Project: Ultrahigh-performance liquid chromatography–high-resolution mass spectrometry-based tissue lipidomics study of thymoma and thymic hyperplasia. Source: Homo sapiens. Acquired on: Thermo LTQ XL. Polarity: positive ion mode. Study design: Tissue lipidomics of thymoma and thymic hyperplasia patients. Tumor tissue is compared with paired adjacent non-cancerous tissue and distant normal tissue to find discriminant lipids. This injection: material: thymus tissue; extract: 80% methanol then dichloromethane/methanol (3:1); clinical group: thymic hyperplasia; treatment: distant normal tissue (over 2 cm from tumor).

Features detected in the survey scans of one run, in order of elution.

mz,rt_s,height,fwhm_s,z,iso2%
748.525,518,2.7e3,17,-,-
429.396,519,1.5e4,16,-,-
429.391,519,8.0e3,22,-,-
384.324,519,5.1e3,44,-,-
559.516,519,4.2e3,14,-,-
275.213,519,3.7e3,10,-,-
429.376,519,3.5e3,21,-,-
240.181,519,2.8e3,7,-,-
432.237,519,2.7e3,18,-,-
760.532,519,2.6e3,13,-,-
810.625,520,4.4e3,17,-,-
385.363,520,3.1e3,10,-,-
813.619,521,1.4e4,17,1,-
259.967,521,4.1e3,5,-,-
409.017,521,3.0e3,22,-,-
161.107,521,2.7e3,14,-,-
752.559,522,1.3e4,16,-,-
675.675,522,5.5e3,80,-,-
212.149,522,3.7e3,16,-,-
171.067,522,3.3e3,29,-,-
692.521,522,2.9e3,7,-,-
786.487,523,5.3e3,15,-,-
151.096,523,3.9e3,124,-,-
322.238,523,3.7e3,5,-,-
338.319,523,3.5e3,13,-,-
134.987,523,3.4e3,8,-,-
384.386,523,3.1e3,8,-,-
618.371,523,2.9e3,5,-,-
812.616,524,3.0e4,17,-,-
786.523,524,9.3e3,14,1,-
200.131,524,7.3e3,8,-,-
412.778,524,6.5e3,12,-,-
786.692,524,5.4e3,15,-,-
840.571,524,4.7e3,14,-,-
676.679,524,4.0e3,12,-,-
786.727,524,3.9e3,16,1,-
786.457,524,3.3e3,11,-,-
786.468,524,3.1e3,11,-,-
117.102,524,3.0e3,18,-,-
787.585,525,2.0e4,11,-,-
903.572,525,3.5e3,17,-,-
339.331,525,3.3e3,25,-,-
728.603,525,3.1e3,9,-,-
769.695,525,3.0e3,14,-,-
384.380,525,2.8e3,13,-,-
875.576,525,2.7e3,9,-,-
808.581,526,1.8e4,13,1,-
738.542,526,1.6e4,14,-,-
196.653,526,7.0e3,17,-,-
966.206,526,4.5e3,7,-,-
824.555,526,4.3e3,15,-,-
196.904,526,3.3e3,15,-,-
761.558,526,2.8e3,16,-,-
655.469,526,2.7e3,10,-,-
198.255,527,1.2e4,21,-,-
789.666,527,6.5e3,17,1,-
572.441,527,6.3e3,24,-,-
870.551,527,4.7e3,14,-,-
146.081,527,3.5e3,18,-,-
198.174,527,2.7e3,27,-,-
854.574,527,2.7e3,13,-,-
786.577,528,2.1e4,12,1,18
786.546,528,8.6e3,17,1,-
902.569,528,5.9e3,14,-,-
200.125,528,5.7e3,5,-,-
761.613,528,5.0e3,12,-,-
200.122,528,4.9e3,5,-,-
385.359,528,4.4e3,32,-,-
413.279,528,3.9e3,21,-,-
786.640,529,2.2e4,19,1,25
787.638,529,1.3e4,16,1,-
786.509,529,7.3e3,12,-,-
362.151,529,3.3e3,12,-,-
384.378,529,3.0e3,16,-,-
198.336,529,2.6e3,36,-,-
841.576,529,2.6e3,8,-,-
768.689,530,9.7e3,18,-,-
786.683,530,7.4e3,15,1,-
200.127,530,6.7e3,11,-,-
739.545,530,6.5e3,14,-,-
273.494,530,4.7e3,17,-,-
401.410,530,4.2e3,52,-,-
970.556,530,3.2e3,13,-,-
198.256,531,1.0e4,15,-,-
786.709,531,7.0e3,14,-,-
540.534,531,6.8e3,13,1,-
488.393,531,3.2e3,133,-,-
734.552,531,3.2e3,10,-,-
229.200,531,2.6e3,5,-,-
781.638,532,2.8e3,9,-,-
874.573,532,2.8e3,12,-,-
286.238,532,2.6e3,30,-,-
429.444,533,5.6e3,10,-,-
279.094,533,3.1e3,29,-,-
198.124,533,2.9e3,15,-,-
239.147,533,2.8e3,28,-,-
786.573,535,1.5e4,10,1,-
794.567,535,1.0e4,14,1,-
429.396,535,9.4e3,14,1,-
786.556,535,6.9e3,12,-,-
660.555,535,3.8e3,12,-,-
658.539,536,7.3e3,13,-,-
191.086,536,4.2e3,41,-,-
384.335,537,1.5e4,46,-,-
429.391,537,1.0e4,15,1,-
760.557,537,5.1e3,14,-,-
790.534,537,4.3e3,8,-,-
768.526,537,2.9e3,8,-,-
618.406,537,2.8e3,6,-,-
192.138,537,2.8e3,26,-,-
130.122,537,2.6e3,10,-,-
200.130,538,7.5e3,13,-,-
339.335,538,3.6e3,47,-,-
428.390,538,2.9e3,23,-,-
241.568,538,2.6e3,28,-,-
117.138,539,4.0e3,34,-,-
430.398,540,2.9e3,7,-,-
307.055,540,2.6e3,29,-,-
111.055,541,3.2e3,13,-,-
550.628,541,2.9e3,14,-,-
229.200,541,2.9e3,6,-,-
736.543,541,2.6e3,9,-,-
430.421,542,3.2e3,12,-,-
796.619,543,4.8e3,16,-,-
429.458,543,3.7e3,9,-,-
136.061,543,3.2e3,16,-,-
240.181,543,2.7e3,19,-,-
733.621,544,1.2e4,20,-,-
176.107,544,3.8e3,34,-,-
339.338,544,2.6e3,12,-,-
384.401,545,2.6e3,6,-,-
734.623,547,5.8e3,16,-,-
384.317,547,3.0e3,15,-,-
198.254,548,8.4e3,8,-,-
736.584,548,4.3e3,6,-,-
161.071,551,5.5e3,7,-,-
429.447,551,3.4e3,10,-,-
166.087,551,2.8e3,11,-,-
330.264,551,2.8e3,10,-,-
384.336,552,1.3e4,26,-,-
186.149,554,3.7e3,27,-,-
794.615,554,3.5e3,8,-,-
770.572,554,3.2e3,20,-,-
516.424,554,3.0e3,168,-,-
384.371,555,5.5e3,34,-,-
429.371,555,4.3e3,6,-,-
786.676,555,4.2e3,11,-,-
429.436,555,3.7e3,25,-,-
198.124,555,2.6e3,8,-,-
715.545,556,8.4e3,12,-,-
429.422,556,5.2e3,11,-,-
152.071,556,3.4e3,12,-,-
776.558,557,3.1e4,12,1,10
129.102,557,4.1e3,22,-,-
429.367,557,3.3e3,34,-,-
875.574,557,2.7e3,9,-,-
800.511,558,4.3e3,68,-,-
139.058,558,2.6e3,12,-,-
714.542,559,1.7e4,15,-,-
200.132,559,6.5e3,5,-,-
966.267,559,4.0e3,27,-,-
540.534,559,3.1e3,21,-,-
794.604,560,2.2e4,18,1,13
712.233,560,1.2e4,12,1,-
415.389,560,6.4e3,19,-,-
429.444,560,4.8e3,5,-,-
905.935,560,3.5e3,19,1,-
328.285,560,2.9e3,15,-,-
128.070,560,2.6e3,20,-,-
198.252,561,1.0e4,4,-,-
385.341,561,4.0e3,19,-,-
160.181,561,4.0e3,24,-,-
734.627,561,2.9e3,13,-,-
815.625,561,2.6e3,22,-,-
748.583,562,1.6e4,18,1,-
745.619,562,6.8e3,16,1,-
820.620,562,2.9e3,7,-,-
385.360,562,2.7e3,15,-,-
786.574,563,5.6e3,22,1,-
684.180,563,4.0e3,6,1,69
766.534,563,4.0e3,15,-,-
831.549,563,3.1e3,10,-,-
115.086,563,2.8e3,26,-,-
791.561,564,2.4e4,26,1,-
384.337,564,1.2e4,5,-,-
429.392,564,9.5e3,22,-,-
198.255,564,9.4e3,10,-,-
200.130,564,7.0e3,14,-,-
524.603,564,3.4e3,18,-,-
385.363,564,3.4e3,11,-,-
816.872,564,2.7e3,7,-,-
778.574,565,6.2e3,19,-,-
212.149,565,4.0e3,40,-,-
526.395,565,3.1e3,15,-,-
429.373,566,4.0e3,19,-,-
133.105,566,3.4e3,64,-,-
384.379,566,2.5e3,8,-,-
109.076,567,7.5e3,38,-,-
146.081,567,2.7e3,66,-,-
157.134,568,6.4e3,8,-,-
213.005,569,3.8e3,25,-,-
689.205,569,2.8e3,8,-,-
429.392,570,1.0e4,29,-,-
238.095,570,9.5e3,15,-,-
611.187,570,4.4e3,28,1,-
221.061,570,4.3e3,9,-,-
774.600,571,1.7e4,19,1,17
338.318,571,2.9e3,14,-,-
190.106,571,2.9e3,84,-,-
338.331,572,7.8e3,25,-,-
603.502,572,4.1e3,16,-,-
168.016,572,3.8e3,15,-,-
273.494,572,3.6e3,15,-,-
139.058,572,2.7e3,31,-,-
198.257,573,8.7e3,22,-,-
141.113,573,7.4e3,13,-,-
296.186,574,3.8e3,60,-,-
192.138,574,3.2e3,25,-,-
314.269,575,2.8e3,59,-,-
129.102,576,3.5e3,46,-,-
722.595,577,5.4e3,19,-,-
200.127,577,4.0e3,9,-,-
436.349,577,3.1e3,11,-,-
384.372,578,3.6e3,28,-,-
104.070,579,1.1e4,22,-,-
344.228,579,3.1e3,6,-,-
294.982,579,3.0e3,14,-,-
558.507,579,2.6e3,11,-,-
200.132,580,5.9e3,19,-,-
466.497,581,1.3e4,14,1,-
486.470,581,2.7e3,52,-,-
166.086,582,4.6e3,44,-,-
721.643,582,2.6e3,19,-,-
134.987,583,6.3e3,8,-,-
748.610,583,5.7e3,21,-,-
688.205,583,5.1e3,22,-,-
384.337,584,1.7e4,23,1,-
430.397,584,2.7e3,7,-,-
445.399,584,2.7e3,34,-,-
200.128,587,6.5e3,26,-,-
384.358,588,1.4e4,101,-,-
660.555,589,9.0e3,10,1,-
611.189,589,3.1e3,10,-,-
370.295,590,2.7e3,26,-,-
384.379,590,2.6e3,16,-,-
796.620,591,1.6e4,20,-,-
584.524,591,1.1e4,13,1,-
612.554,591,6.4e3,17,-,-
123.091,592,5.8e3,7,-,-
352.321,592,2.6e3,15,-,-
429.391,593,1.0e4,15,-,-
384.367,593,5.1e3,20,-,-
429.366,593,4.4e3,36,-,-
198.260,594,8.6e3,20,-,-
596.596,594,4.0e3,10,-,-
613.559,594,2.9e3,10,-,-
338.328,595,5.7e3,5,-,-
797.623,596,8.7e3,22,-,-
524.539,596,4.0e3,20,-,-
767.697,596,3.1e3,13,-,-
198.263,597,8.7e3,5,-,-
178.159,597,3.4e3,48,-,-
338.330,598,6.7e3,24,-,-
794.567,598,5.6e3,18,1,-
193.974,598,4.7e3,36,-,-
676.526,598,4.7e3,16,-,-
186.149,598,3.2e3,54,-,-
200.133,599,5.7e3,7,-,-
770.568,600,2.1e4,13,1,13
442.399,600,5.4e3,35,-,-
429.375,600,3.9e3,45,-,-
801.618,600,3.9e3,16,-,-
146.117,600,3.3e3,80,-,-
161.107,600,2.8e3,91,-,-
286.238,600,2.7e3,55,-,-
767.685,601,1.0e4,30,-,-
110.060,601,6.0e3,28,-,-
117.102,601,5.0e3,12,-,-
161.071,601,4.1e3,57,-,-
124.039,602,3.1e3,20,-,-
429.465,603,3.4e3,16,-,-
778.573,604,2.8e4,16,-,-
384.336,604,1.2e4,19,-,-
774.539,604,5.2e3,17,-,-
429.475,604,4.7e3,16,-,-
687.205,604,4.6e3,7,-,-
384.322,604,4.2e3,28,-,-
430.396,604,3.3e3,20,-,-
429.367,604,3.2e3,34,-,-
209.097,604,3.1e3,100,-,-
429.416,605,1.2e4,23,-,-
550.554,606,1.3e4,12,1,-
236.114,606,5.4e3,6,-,-
800.613,606,5.0e3,19,-,-
434.322,606,4.9e3,22,-,-
428.391,606,3.4e3,22,-,-
780.581,606,3.1e3,22,-,-
738.623,606,2.8e3,27,-,-
838.630,607,1.3e4,21,-,-
775.541,607,2.6e3,9,-,-
302.306,607,2.6e3,113,-,-
200.127,608,5.8e3,23,-,-
460.268,608,5.0e3,22,-,-
117.138,608,3.4e3,56,-,-
322.238,608,2.7e3,23,-,-
384.336,609,1.3e4,17,1,-
779.576,609,1.3e4,18,-,-
839.633,610,8.6e3,17,-,-
286.927,611,3.8e3,24,-,-
128.070,611,3.2e3,29,-,-
152.070,614,6.4e3,57,-,-
430.421,614,3.2e3,32,-,-
393.290,614,2.7e3,10,-,-
840.638,614,2.6e3,13,-,-
800.505,615,4.0e3,20,-,-
429.485,615,3.9e3,17,-,-
330.264,615,2.7e3,23,-,-
312.017,618,3.2e3,40,-,-
339.336,618,2.8e3,28,-,-
429.493,619,3.5e3,4,-,-
631.468,620,2.0e4,14,1,-
384.372,620,4.9e3,18,-,-
384.324,620,4.6e3,8,-,-
429.435,620,4.5e3,27,-,-
764.638,620,4.2e3,42,-,-
663.475,620,3.3e3,13,-,-
429.440,620,2.8e3,6,-,-
772.620,621,2.6e4,24,-,-
102.130,621,8.1e3,8,-,-
111.055,621,3.1e3,35,-,-
615.495,622,2.7e4,15,1,8
774.625,622,3.9e3,15,-,-
151.061,623,5.0e3,5,-,-
429.378,623,4.1e3,60,-,-
113.071,623,3.1e3,24,-,-
800.498,624,3.0e3,5,-,-
966.341,624,2.8e3,18,-,-
240.181,624,2.8e3,7,-,-
141.114,625,3.0e3,14,-,-
393.290,625,2.8e3,37,-,-
773.623,626,1.0e4,25,-,-
166.087,627,3.1e3,11,-,-
767.699,627,2.6e3,12,-,-
657.484,628,1.0e4,17,-,-
641.510,629,1.2e4,14,-,-
429.418,629,1.1e4,38,-,-
685.203,629,7.6e3,34,-,-
200.130,629,6.7e3,13,-,-
339.334,629,3.1e3,15,-,-
429.367,629,3.0e3,6,-,-
800.512,629,2.9e3,5,-,-
384.336,630,1.2e4,17,-,-
658.487,631,4.2e3,14,-,-
384.314,631,3.0e3,8,-,-
642.513,632,4.2e3,17,-,-
198.261,633,7.9e3,4,-,-
663.453,633,3.3e3,36,-,-
431.383,633,3.0e3,107,-,-
279.094,633,2.9e3,115,-,-
754.574,634,1.0e4,15,1,-
338.331,634,8.0e3,42,1,-
388.253,634,2.6e3,20,-,-
812.626,636,4.4e3,8,-,-
429.487,636,4.3e3,11,-,-
231.971,636,4.1e3,52,-,-
428.390,636,3.8e3,30,-,-
770.578,636,3.0e3,6,-,-
298.347,636,2.8e3,18,-,-
429.433,637,3.8e3,70,-,-
273.494,637,3.5e3,42,-,-
455.419,637,3.0e3,102,-,-
966.351,637,2.9e3,11,-,-
812.509,637,2.6e3,13,-,-
429.492,638,4.2e3,20,-,-
432.237,638,3.6e3,37,-,-
232.049,638,3.3e3,28,-,-
198.264,639,9.6e3,49,-,-
567.552,639,6.7e3,13,-,-
338.323,639,4.3e3,5,-,-
429.241,639,3.2e3,10,-,-
158.118,639,3.0e3,57,-,-
796.632,639,2.7e3,12,-,-
200.132,640,6.3e3,12,-,-
338.319,640,3.9e3,20,-,-
137.071,640,2.6e3,9,-,-
352.321,640,2.5e3,83,-,-
750.539,641,7.8e3,15,1,-
611.607,641,2.5e3,8,-,-
566.550,642,1.7e4,13,-,-
429.425,642,4.4e3,35,-,-
761.596,642,3.4e3,11,-,-
728.590,643,4.3e3,21,-,-
431.418,643,2.8e3,7,-,-
384.336,644,1.2e4,10,1,-
157.134,644,3.8e3,27,-,-
114.091,645,9.2e3,14,-,-
789.664,645,4.8e3,32,-,-
471.451,645,2.8e3,13,-,-
339.335,645,2.7e3,34,-,-
380.316,646,2.9e3,134,-,-
